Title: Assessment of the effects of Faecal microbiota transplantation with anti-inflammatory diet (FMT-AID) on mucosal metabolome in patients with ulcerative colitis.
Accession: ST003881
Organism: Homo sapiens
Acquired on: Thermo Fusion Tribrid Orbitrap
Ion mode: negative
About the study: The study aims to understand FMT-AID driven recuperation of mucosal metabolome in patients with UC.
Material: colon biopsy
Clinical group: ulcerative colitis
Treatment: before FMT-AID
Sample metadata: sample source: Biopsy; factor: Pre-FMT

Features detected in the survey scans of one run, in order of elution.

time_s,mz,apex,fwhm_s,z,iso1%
758,315.8335,3.3e4,57,-,-
758,134.8659,3.1e4,57,-,-
758,121.9439,2.5e4,71,-,-
758,136.8630,1.9e4,14,-,-
758,112.9719,1.2e4,71,-,-
758,269.8380,9.5e3,27,-,-
758,171.8317,9.3e3,9,-,-
758,358.8610,7.3e3,12,-,-
758,136.9097,7.1e3,32,-,-
758,164.8975,6.8e3,9,-,-
760,166.9243,5.6e4,85,-,-
760,119.9074,3.3e4,77,-,-
760,125.8730,1.9e4,53,-,-
760,94.9249,1.7e4,55,-,-
760,222.9473,1.0e4,75,-,-
760,393.8498,7.9e3,62,-,-
760,140.0117,7.1e3,36,-,-
762,132.8677,7.7e4,71,-,-
762,221.8425,4.0e4,59,-,-
762,92.9278,2.4e4,62,-,-
762,187.8738,1.4e4,41,-,-
762,438.5667,1.3e4,48,-,-
762,189.8707,1.1e4,46,-,-
762,162.0488,9.5e3,48,-,-
762,146.9829,9.4e3,66,-,-
762,271.8350,9.1e3,30,-,-
762,157.8629,9.0e3,12,-,-
762,466.0752,7.5e3,27,-,-
762,227.1290,7.4e3,30,-,-
762,305.0182,7.3e3,23,-,-
763,265.8510,7.1e4,60,-,-
763,255.8222,6.4e4,50,-,-
763,219.8454,6.0e4,57,-,-
763,162.8390,3.5e4,68,-,-
763,171.8317,1.3e4,14,-,-
763,155.8655,1.1e4,48,-,-
763,121.9045,1.1e4,78,-,-
763,132.9000,8.5e3,30,-,-
763,143.9348,8.3e3,21,-,-
763,325.5374,6.4e3,16,-,-
765,267.8481,4.9e4,57,-,-
765,207.8368,4.6e4,48,-,-
765,134.8647,4.6e4,73,-,-
765,91.0128,4.4e4,7,-,-
765,167.8366,3.4e4,44,-,-
765,136.8630,2.1e4,16,-,-
765,209.8338,1.6e4,46,-,-
765,154.8984,1.2e4,66,-,-
765,229.0120,1.0e4,86,-,-
765,195.8109,7.6e3,30,-,-
765,152.0828,6.5e3,25,-,-
765,338.8745,6.1e3,18,-,-
767,257.8193,5.5e4,46,-,-
767,205.8397,4.7e4,46,-,-
767,217.8656,4.0e4,57,-,-
767,169.8335,2.9e4,43,-,-
767,259.8163,2.3e4,43,-,-
767,153.8685,1.6e4,48,-,-
767,269.8451,1.0e4,51,-,-
767,194.0540,6.7e3,34,-,-
769,185.8750,1.3e4,50,-,-
769,171.9469,6.8e3,20,-,-
771,160.8419,3.4e4,59,-,-
771,165.8943,1.9e4,62,-,-
771,112.9990,1.8e4,18,-,-
771,164.8361,1.1e4,50,-,-
771,171.8319,9.7e3,30,-,-
772,215.8685,6.2e4,59,-,-
772,91.0134,3.1e4,14,-,-
772,172.8678,1.2e4,77,-,-
774,279.8568,1.3e4,64,-,-
774,297.8618,1.1e4,55,-,-
774,197.8079,9.8e3,37,-,-
774,361.8724,8.9e3,27,-,-
774,477.5658,8.4e3,34,-,-
774,281.8544,8.3e3,64,-,-
774,174.8289,7.4e3,28,-,-
774,361.9262,6.9e3,27,-,-
776,627.1228,9.7e3,57,-,-
776,113.0606,7.0e3,14,-,-
778,91.0129,3.9e4,14,-,-
778,219.8627,8.3e3,48,-,-
779,667.0926,2.8e4,54,-,-
779,143.9347,1.0e4,16,-,-
779,223.8396,8.9e3,51,-,-
779,188.9331,7.2e3,7,-,-
779,196.0615,6.1e3,18,-,-
781,90.9947,2.4e4,7,-,-
781,136.8629,1.7e4,7,-,-
781,112.0038,6.4e3,23,-,-
783,489.5714,9.1e3,27,-,-
783,223.9512,6.8e3,27,-,-
787,89.0151,1.3e4,35,-,-
787,174.9306,6.6e3,12,-,-
788,154.9186,8.9e3,61,-,-
788,361.8725,7.4e3,14,-,-
788,205.9327,7.0e3,14,-,-
792,187.8738,9.0e3,14,-,-
792,137.8990,7.8e3,59,-,-
795,112.9990,1.9e4,22,-,-
795,154.9749,1.5e4,38,-,-
797,91.0130,4.3e4,27,-,-
797,173.5395,1.1e4,29,-,-
797,227.1290,6.9e3,27,-,-
801,117.9357,6.1e3,20,-,-
803,206.9677,6.4e3,30,-,-
806,179.0713,6.2e3,30,-,-
808,154.9750,1.6e4,20,-,-
808,205.0871,7.3e3,25,-,-
808,174.9308,6.4e3,9,-,-
810,90.9940,4.3e4,12,-,-
810,362.0509,6.4e3,27,-,-
810,324.8822,6.1e3,23,-,-
812,379.8210,8.3e3,45,-,-
813,248.9096,6.9e3,27,-,-
813,187.9418,6.2e3,9,-,-
815,90.9944,4.3e4,9,-,-
815,152.0828,7.4e3,23,-,-
817,91.0129,4.9e4,11,-,-
817,183.0663,7.5e3,32,-,-
817,144.0301,6.3e3,34,-,-
821,221.0104,9.0e3,11,-,-
824,511.8528,7.8e3,12,-,-
828,139.0148,6.8e3,16,-,-
833,91.0130,4.2e4,11,-,-
